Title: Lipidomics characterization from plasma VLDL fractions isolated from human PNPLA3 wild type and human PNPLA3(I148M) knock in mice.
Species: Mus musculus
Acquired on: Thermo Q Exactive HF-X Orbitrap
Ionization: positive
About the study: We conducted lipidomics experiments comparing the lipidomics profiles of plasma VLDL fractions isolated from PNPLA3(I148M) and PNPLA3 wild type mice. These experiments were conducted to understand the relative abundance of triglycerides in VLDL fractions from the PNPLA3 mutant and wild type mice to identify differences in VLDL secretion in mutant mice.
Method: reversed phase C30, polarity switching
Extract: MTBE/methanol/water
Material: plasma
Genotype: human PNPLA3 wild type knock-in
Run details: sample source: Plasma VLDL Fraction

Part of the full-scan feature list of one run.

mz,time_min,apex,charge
1019.840,20.94,1.1e6,1
922.787,20.97,5.6e7,1
927.742,20.97,5.2e6,1
993.824,20.97,3.8e6,1
910.787,20.97,9.1e5,1
700.632,20.97,7.9e5,-
943.721,20.97,6.7e5,1
230.691,20.97,5.8e5,-
815.783,20.97,5.5e5,1
808.740,20.98,6.2e5,1
896.771,21.01,1.2e7,1
886.787,21.01,4.7e6,1
271.151,21.01,2.3e6,-
974.817,21.01,2.2e6,1
901.727,21.01,1.3e6,1
967.807,21.01,8.2e5,1
255.106,21.01,7.6e5,-
860.771,21.03,7.6e6,1
851.678,21.03,7.2e5,1
891.742,21.03,5.1e5,1
931.809,21.03,5.0e5,1
865.727,21.04,1.1e6,1
369.351,21.07,5.5e5,1
929.757,21.10,2.2e6,1
995.839,21.10,1.3e6,1
912.802,21.10,6.3e5,1
705.639,21.10,5.3e5,-
250.178,21.12,7.8e5,-
898.786,21.13,3.2e7,1
924.802,21.13,1.8e7,1
903.742,21.13,3.7e6,1
969.824,21.13,2.2e6,1
951.820,21.15,3.1e6,1
977.835,21.15,5.2e5,1
872.771,21.17,8.8e6,1
943.807,21.17,6.4e5,1
900.837,21.19,1.6e7,1
834.754,21.19,1.5e7,1
885.823,21.19,1.5e6,1
897.841,21.19,1.1e6,-
